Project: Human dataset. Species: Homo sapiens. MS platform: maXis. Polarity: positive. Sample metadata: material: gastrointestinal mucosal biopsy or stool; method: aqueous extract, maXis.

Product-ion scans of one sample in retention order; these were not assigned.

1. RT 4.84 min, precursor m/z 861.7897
129.103 <449>,
136.077 <420>,
141.104 <517>,
155.081 <417>,
159.076 <354>,
173.127 <1000>,
183.110 <294>,
186.090 <278>,
199.105 <339>,
201.121 <583>,
202.124 <273>,
204.085 <294>,
227.102 <299>,
256.128 <270>,
258.112 <378>,
294.186 <276>,
316.150 <987>,
397.209 <362>,
415.209 <291>,
584.322 <378>,
622.042 <312>,
763.385 <291>

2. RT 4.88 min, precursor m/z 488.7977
104.053 <271>,
129.102 <772>,
136.074 <259>,
137.082 <193>,
169.133 <738>,
181.129 <254>,
183.148 <1000>,
184.150 <201>,
211.144 <461>,
217.137 <878>,
222.094 <187>,
245.187 <229>,
254.153 <249>,
256.165 <266>,
267.114 <259>,
292.165 <333>,
293.168 <187>,
317.183 <229>,
342.236 <466>,
344.146 <212>,
391.234 <184>,
423.202 <220>

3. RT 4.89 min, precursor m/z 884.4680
102.056 <256>,
110.070 <362>,
129.103 <589>,
141.102 <335>,
173.093 <256>,
183.150 <365>,
185.093 <256>,
187.105 <315>,
200.138 <320>,
211.142 <557>,
226.172 <269>,
245.128 <259>,
258.117 <256>,
269.159 <273>,
334.173 <643>,
356.147 <377>,
444.278 <1000>,
445.285 <453>,
479.248 <263>,
622.028 <458>,
706.860 <263>,
800.911 <320>

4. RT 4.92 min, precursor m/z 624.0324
477.988 <43>,
540.005 <120>,
558.015 <36>,
622.029 <1000>

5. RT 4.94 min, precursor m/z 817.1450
101.070 <439>,
105.066 <289>,
110.070 <446>,
129.102 <522>,
136.075 <250>,
156.076 <387>,
159.091 <297>,
187.110 <205>,
213.088 <533>,
216.097 <1000>,
227.101 <234>,
284.131 <538>,
324.121 <291>,
327.128 <231>,
344.153 <397>,
371.189 <202>,
548.251 <211>,
605.279 <426>,
606.273 <203>,
622.027 <303>,
748.331 <388>,
761.391 <270>

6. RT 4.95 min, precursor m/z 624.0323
393.969 <38>,
475.992 <32>,
477.987 <50>,
540.004 <126>,
558.014 <49>,
622.029 <1000>

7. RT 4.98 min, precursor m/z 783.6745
110.069 <237>,
120.082 <438>,
129.102 <1000>,
130.112 <407>,
136.075 <336>,
155.083 <299>,
169.060 <233>,
169.133 <397>,
173.126 <267>,
185.094 <282>,
197.127 <332>,
201.125 <304>,
212.100 <272>,
215.138 <343>,
226.118 <256>,
242.110 <250>,
244.131 <261>,
254.116 <304>,
259.089 <241>,
286.174 <478>,
300.146 <295>,
666.393 <259>

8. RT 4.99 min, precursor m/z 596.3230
104.053 <250>,
129.102 <257>,
130.086 <92>,
156.101 <90>,
157.097 <126>,
167.081 <132>,
173.127 <146>,
181.098 <96>,
183.112 <269>,
185.091 <282>,
201.122 <1000>,
211.106 <105>,
229.118 <242>,
242.147 <90>,
258.143 <203>,
276.156 <135>,
280.162 <110>,
298.173 <94>,
300.155 <243>,
404.248 <240>,
426.234 <131>,
495.250 <86>

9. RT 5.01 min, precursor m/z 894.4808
120.079 <164>,
129.101 <1000>,
136.075 <222>,
141.100 <139>,
147.072 <155>,
159.089 <427>,
169.058 <146>,
181.098 <177>,
186.124 <174>,
199.105 <261>,
201.124 <179>,
213.086 <148>,
216.131 <141>,
226.118 <157>,
227.101 <155>,
384.205 <150>,
392.165 <141>,
455.716 <159>,
761.919 <148>,
772.398 <143>,
867.490 <152>,
892.460 <196>

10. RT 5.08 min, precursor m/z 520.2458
110.070 <662>,
120.079 <204>,
136.074 <608>,
141.102 <115>,
166.062 <145>,
174.089 <186>,
192.103 <397>,
193.096 <177>,
212.111 <121>,
217.093 <133>,
227.119 <103>,
235.117 <487>,
237.121 <1000>,
238.130 <167>,
247.099 <106>,
257.139 <230>,
263.105 <101>,
265.118 <122>,
283.139 <125>,
285.138 <132>,
382.152 <162>,
382.185 <150>

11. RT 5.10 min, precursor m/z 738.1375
102.054 <486>,
110.072 <417>,
120.080 <354>,
129.101 <937>,
130.102 <300>,
132.101 <304>,
159.089 <473>,
166.062 <570>,
173.091 <325>,
187.069 <331>,
201.120 <317>,
203.138 <392>,
214.118 <329>,
215.113 <308>,
226.155 <383>,
227.103 <351>,
231.095 <344>,
237.133 <1000>,
238.136 <325>,
244.091 <362>,
350.218 <304>,
451.267 <586>

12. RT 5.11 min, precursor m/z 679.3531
110.072 <276>,
120.081 <191>,
127.088 <228>,
129.102 <1000>,
131.082 <228>,
132.079 <214>,
146.061 <177>,
155.083 <326>,
183.109 <303>,
185.093 <285>,
201.124 <207>,
203.100 <200>,
213.086 <649>,
226.119 <365>,
230.112 <205>,
235.111 <205>,
243.137 <194>,
284.141 <212>,
326.195 <189>,
337.187 <189>,
346.109 <194>,
538.797 <182>

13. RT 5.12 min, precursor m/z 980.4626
104.051 <193>,
129.101 <348>,
136.078 <363>,
157.096 <281>,
186.121 <220>,
260.085 <578>,
283.174 <968>,
284.179 <185>,
328.186 <180>,
331.123 <353>,
332.125 <198>,
374.168 <322>,
384.147 <238>,
402.160 <1000>,
515.245 <521>,
516.243 <185>,
539.330 <487>,
540.329 <236>,
586.322 <181>,
702.392 <246>,
817.404 <196>,
861.377 <198>

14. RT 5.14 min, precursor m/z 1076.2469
120.081 <831>,
127.086 <117>,
129.102 <556>,
130.062 <142>,
145.097 <1000>,
155.081 <114>,
159.091 <151>,
170.058 <127>,
173.092 <540>,
186.123 <230>,
187.125 <134>,
215.083 <132>,
217.135 <208>,
260.197 <252>,
261.201 <116>,
283.175 <473>,
284.180 <138>,
302.153 <111>,
360.159 <123>,
414.270 <383>,
925.446 <129>,
1055.250 <116>

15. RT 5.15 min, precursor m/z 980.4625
129.101 <510>,
145.059 <196>,
186.122 <269>,
260.087 <557>,
283.176 <634>,
286.105 <160>,
313.118 <227>,
328.193 <265>,
331.122 <394>,
346.140 <205>,
357.135 <207>,
382.243 <160>,
384.151 <169>,
402.160 <1000>,
403.165 <318>,
459.217 <185>,
515.245 <542>,
539.328 <578>,
540.335 <168>,
702.387 <265>,
904.439 <163>,
959.445 <275>

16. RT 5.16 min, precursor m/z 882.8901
120.079 <152>,
129.101 <180>,
158.044 <202>,
188.102 <149>,
203.063 <178>,
229.119 <144>,
231.061 <168>,
250.123 <154>,
273.071 <294>,
360.099 <156>,
388.096 <1000>,
438.175 <152>,
473.186 <387>,
501.180 <707>,
502.179 <215>,
572.220 <750>,
643.257 <696>,
644.262 <205>,
696.270 <220>,
756.341 <234>,
811.304 <258>,
855.416 <191>

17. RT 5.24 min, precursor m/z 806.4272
110.075 <303>,
120.085 <437>,
129.106 <1000>,
130.071 <351>,
132.083 <407>,
136.081 <417>,
141.110 <279>,
159.095 <767>,
169.138 <277>,
173.133 <268>,
183.156 <265>,
186.093 <377>,
187.089 <438>,
197.131 <275>,
199.111 <254>,
215.146 <265>,
216.121 <714>,
227.073 <356>,
244.112 <428>,
301.123 <521>,
414.212 <388>,
429.226 <258>

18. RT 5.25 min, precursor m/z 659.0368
101.074 <163>,
104.058 <186>,
110.074 <155>,
120.085 <236>,
129.106 <1000>,
136.080 <418>,
149.078 <241>,
157.104 <211>,
167.120 <173>,
185.172 <230>,
186.130 <170>,
187.150 <346>,
197.133 <306>,
201.130 <167>,
215.145 <167>,
222.128 <171>,
233.174 <176>,
244.098 <221>,
260.115 <444>,
304.123 <166>,
373.204 <165>,
510.836 <189>

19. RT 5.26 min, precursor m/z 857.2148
104.058 <307>,
129.109 <984>,
136.083 <251>,
149.082 <304>,
157.105 <192>,
186.133 <225>,
187.154 <571>,
201.134 <281>,
215.151 <383>,
229.131 <183>,
240.147 <175>,
243.092 <255>,
243.146 <251>,
260.120 <1000>,
261.171 <193>,
300.135 <270>,
373.208 <351>,
401.187 <240>,
661.439 <194>,
725.968 <232>,
790.019 <243>,
790.521 <250>

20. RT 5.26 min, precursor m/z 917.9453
104.058 <115>,
129.109 <457>,
136.083 <236>,
155.089 <114>,
166.095 <148>,
169.107 <111>,
172.124 <339>,
200.149 <94>,
212.114 <207>,
217.148 <1000>,
218.151 <144>,
223.118 <87>,
227.114 <124>,
230.125 <151>,
244.144 <96>,
245.144 <295>,
270.158 <81>,
297.208 <177>,
325.204 <132>,
612.329 <82>,
618.349 <97>,
740.432 <98>

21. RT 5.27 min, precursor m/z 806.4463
110.075 <590>,
120.088 <230>,
129.109 <1000>,
136.081 <389>,
157.109 <212>,
169.142 <366>,
186.132 <347>,
187.090 <318>,
187.153 <272>,
195.084 <294>,
195.122 <225>,
201.134 <505>,
214.171 <220>,
216.126 <301>,
217.093 <257>,
217.148 <315>,
227.117 <383>,
243.142 <225>,
244.105 <212>,
373.209 <283>,
427.202 <233>,
661.436 <243>

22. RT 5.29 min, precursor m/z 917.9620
120.089 <114>,
129.111 <517>,
136.086 <314>,
155.092 <96>,
166.097 <177>,
169.110 <122>,
172.127 <377>,
200.154 <91>,
212.119 <185>,
217.152 <1000>,
218.155 <166>,
223.124 <154>,
226.134 <109>,
227.119 <129>,
230.130 <191>,
245.150 <250>,
297.214 <159>,
325.210 <120>,
468.279 <91>,
612.339 <85>,
618.360 <118>,
740.445 <97>

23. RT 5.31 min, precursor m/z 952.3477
102.060 <105>,
104.058 <221>,
120.086 <124>,
129.109 <419>,
136.084 <144>,
149.082 <209>,
185.101 <103>,
187.154 <296>,
201.132 <187>,
214.167 <125>,
215.150 <265>,
229.128 <119>,
233.175 <140>,
243.091 <116>,
243.146 <215>,
244.103 <127>,
260.119 <1000>,
261.172 <104>,
300.135 <238>,
344.198 <148>,
373.208 <228>,
790.017 <116>

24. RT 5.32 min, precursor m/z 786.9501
104.058 <133>,
120.086 <393>,
129.109 <1000>,
136.083 <635>,
155.090 <149>,
166.095 <434>,
169.107 <157>,
172.124 <456>,
183.121 <134>,
200.149 <208>,
212.114 <279>,
215.151 <195>,
217.148 <939>,
218.151 <151>,
223.118 <217>,
226.131 <189>,
227.114 <252>,
230.125 <136>,
244.144 <142>,
245.146 <229>,
297.207 <192>,
618.346 <151>

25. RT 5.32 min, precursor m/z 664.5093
102.061 <205>,
110.077 <225>,
120.087 <961>,
129.109 <1000>,
130.070 <182>,
136.082 <458>,
159.100 <294>,
167.099 <108>,
186.133 <116>,
201.097 <107>,
201.133 <170>,
216.108 <116>,
233.177 <105>,
235.120 <201>,
240.109 <149>,
249.134 <140>,
257.210 <109>,
259.107 <107>,
261.174 <114>,
300.136 <125>,
358.171 <216>,
622.061 <162>

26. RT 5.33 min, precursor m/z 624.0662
478.014 <46>,
540.034 <110>,
558.045 <36>,
622.063 <1000>

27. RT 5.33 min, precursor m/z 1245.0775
110.076 <245>,
120.086 <329>,
129.074 <358>,
129.110 <893>,
130.113 <255>,
169.104 <285>,
186.132 <264>,
195.098 <263>,
240.109 <541>,
257.211 <219>,
258.121 <719>,
301.151 <219>,
329.162 <1000>,
358.178 <304>,
458.212 <373>,
459.209 <343>,
465.153 <224>,
480.301 <328>,
597.368 <219>,
976.529 <257>,
976.848 <214>,
1063.597 <260>

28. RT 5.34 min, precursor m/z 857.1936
104.056 <392>,
120.085 <212>,
129.106 <953>,
136.078 <234>,
149.078 <305>,
157.101 <214>,
186.127 <215>,
187.148 <514>,
201.128 <280>,
215.145 <495>,
232.117 <201>,
243.087 <212>,
244.100 <227>,
260.113 <1000>,
300.128 <332>,
373.200 <480>,
383.168 <232>,
401.178 <192>,
520.273 <194>,
725.953 <217>,
726.453 <197>,
790.495 <201>

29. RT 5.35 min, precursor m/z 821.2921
101.073 <140>,
110.074 <432>,
120.083 <784>,
129.106 <528>,
136.079 <1000>,
141.106 <235>,
155.087 <192>,
166.090 <620>,
169.103 <174>,
169.137 <190>,
173.096 <143>,
183.155 <152>,
209.097 <164>,
209.145 <144>,
216.105 <212>,
226.125 <205>,
230.121 <181>,
235.126 <163>,
237.138 <186>,
238.125 <234>,
276.177 <160>,
766.222 <145>

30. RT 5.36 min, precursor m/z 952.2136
104.055 <139>,
120.083 <193>,
129.105 <458>,
149.079 <231>,
157.101 <130>,
186.129 <275>,
187.148 <460>,
201.129 <152>,
215.145 <362>,
229.125 <203>,
243.087 <189>,
243.140 <339>,
244.100 <131>,
260.113 <1000>,
261.115 <129>,
300.127 <195>,
373.201 <452>,
443.263 <116>,
501.317 <127>,
520.275 <125>,
725.946 <157>,
790.000 <158>
